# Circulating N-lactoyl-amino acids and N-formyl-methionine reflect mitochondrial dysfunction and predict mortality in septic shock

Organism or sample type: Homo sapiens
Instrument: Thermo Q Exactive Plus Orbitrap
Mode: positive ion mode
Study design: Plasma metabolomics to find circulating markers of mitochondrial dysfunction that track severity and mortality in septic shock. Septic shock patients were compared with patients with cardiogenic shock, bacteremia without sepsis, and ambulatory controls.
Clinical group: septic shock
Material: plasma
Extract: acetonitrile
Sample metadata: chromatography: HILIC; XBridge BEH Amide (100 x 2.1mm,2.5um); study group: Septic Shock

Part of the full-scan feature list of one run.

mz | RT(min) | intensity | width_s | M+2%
281.248 | 1.44 | 9.7e5 | 3 | -
185.115 | 1.44 | 8.7e5 | 3 | -
110.060 | 1.44 | 6.6e5 | 5 | -
299.258 | 1.44 | 6.0e5 | 3 | -
145.122 | 1.44 | 3.7e5 | 5 | -
271.227 | 1.44 | 3.3e5 | 5 | -
253.216 | 1.44 | 2.6e5 | 5 | -
148.039 | 1.44 | 2.4e5 | 4 | -
273.054 | 1.46 | 9.1e5 | 5 | -
581.239 | 1.46 | 8.1e5 | 3 | -
450.182 | 1.46 | 7.7e5 | 5 | -
142.123 | 1.46 | 3.6e5 | 5 | -
227.164 | 1.46 | 3.3e5 | 6 | -
183.102 | 1.46 | 2.4e5 | 5 | -
209.154 | 1.46 | 1.7e5 | 5 | -
93.021 | 1.46 | 7.2e4 | 5 | -
820.620 | 1.48 | 1.4e6 | 6 | -
818.605 | 1.48 | 1.3e6 | 5 | -
804.554 | 1.48 | 1.2e6 | 7 | -
149.117 | 1.48 | 1.1e6 | 6 | -
790.575 | 1.48 | 1.1e6 | 5 | -
80.049 | 1.48 | 9.0e5 | 17 | -
92.731 | 1.48 | 8.7e5 | 6 | -
279.065 | 1.48 | 6.2e5 | 6 | -
182.081 | 1.48 | 5.2e5 | 5 | -
830.568 | 1.48 | 4.9e5 | 5 | -
92.843 | 1.48 | 4.4e5 | 5 | -
325.248 | 1.48 | 3.8e5 | 5 | -
423.172 | 1.48 | 3.2e5 | 6 | -
84.507 | 1.50 | 1.4e6 | 3 | -
447.169 | 1.50 | 1.2e6 | 5 | -
822.635 | 1.50 | 8.4e5 | 5 | -
89.952 | 1.50 | 8.3e5 | 5 | -
820.584 | 1.50 | 7.5e5 | 5 | -
84.618 | 1.50 | 7.2e5 | 8 | -
86.726 | 1.50 | 5.6e5 | 6 | -
792.553 | 1.50 | 5.0e5 | 9 | -
89.615 | 1.50 | 4.9e5 | 5 | -
748.526 | 1.50 | 4.8e5 | 7 | -
427.154 | 1.50 | 4.6e5 | 7 | -
126.125 | 1.50 | 4.0e5 | 8 | -
106.295 | 1.50 | 3.4e5 | 5 | -
778.537 | 1.50 | 3.2e5 | 7 | -
449.166 | 1.50 | 3.1e5 | 6 | -
195.639 | 1.50 | 3.1e5 | 7 | -
752.557 | 1.50 | 2.6e5 | 9 | -
776.559 | 1.50 | 2.3e5 | 5 | -
778.575 | 1.50 | 2.2e5 | 8 | -
87.510 | 1.52 | 1.5e6 | 5 | -
87.286 | 1.52 | 1.1e6 | 7 | -
742.574 | 1.52 | 9.1e5 | 6 | -
84.060 | 1.52 | 7.3e5 | 5 | -
750.543 | 1.52 | 4.2e5 | 6 | -
538.132 | 1.52 | 3.1e5 | 8 | -
71.072 | 1.52 | 2.0e5 | 8 | -
716.557 | 1.52 | 1.8e5 | 7 | -
90.289 | 1.52 | 1.7e5 | 6 | -
98.983 | 1.52 | 1.6e5 | 14 | -
768.553 | 1.54 | 1.4e6 | 9 | -
744.589 | 1.54 | 1.0e6 | 9 | -
764.523 | 1.54 | 9.1e5 | 6 | -
125.000 | 1.54 | 8.8e5 | 6 | -
770.567 | 1.54 | 8.5e5 | 8 | -
754.539 | 1.54 | 7.7e5 | 7 | -
184.068 | 1.54 | 5.2e5 | 10 | -
766.537 | 1.54 | 4.7e5 | 8 | -
238.078 | 1.54 | 2.8e5 | 7 | -
724.526 | 1.54 | 2.0e5 | 6 | -
728.522 | 1.54 | 1.7e5 | 7 | -
81.393 | 1.56 | 1.4e6 | 3 | -
98.984 | 1.56 | 8.8e5 | 10 | -
740.522 | 1.56 | 8.3e5 | 7 | -
84.731 | 1.56 | 7.5e5 | 9 | -
189.639 | 1.56 | 7.1e5 | 8 | -
135.102 | 1.56 | 6.5e5 | 10 | -
81.505 | 1.56 | 5.3e5 | 7 | -
718.573 | 1.56 | 3.6e5 | 8 | -
86.096 | 1.56 | 3.4e5 | 7 | -
87.622 | 1.56 | 3.2e5 | 5 | -
87.621 | 1.56 | 2.1e5 | 6 | -
85.841 | 1.56 | 1.7e5 | 7 | -
196.647 | 1.56 | 1.4e5 | 8 | -
294.160 | 1.58 | 1.5e6 | 6 | -
457.177 | 1.58 | 9.4e5 | 5 | 45
704.522 | 1.58 | 8.2e5 | 6 | -
742.537 | 1.58 | 6.1e5 | 6 | -
431.315 | 1.58 | 5.0e5 | 5 | -
130.065 | 1.58 | 2.4e5 | 15 | -
90.091 | 1.58 | 2.1e5 | 16 | -
81.616 | 1.58 | 1.7e5 | 6 | -
716.522 | 1.60 | 8.6e5 | 8 | -
84.394 | 1.60 | 8.5e5 | 9 | -
718.537 | 1.60 | 8.1e5 | 7 | -
720.552 | 1.60 | 6.3e5 | 6 | -
746.605 | 1.60 | 5.7e5 | 10 | -
678.506 | 1.60 | 3.4e5 | 3 | -
215.175 | 1.60 | 2.7e5 | 5 | -
316.053 | 1.60 | 2.6e5 | 6 | -
315.253 | 1.60 | 1.8e5 | 6 | -
213.160 | 1.60 | 1.8e5 | 5 | -
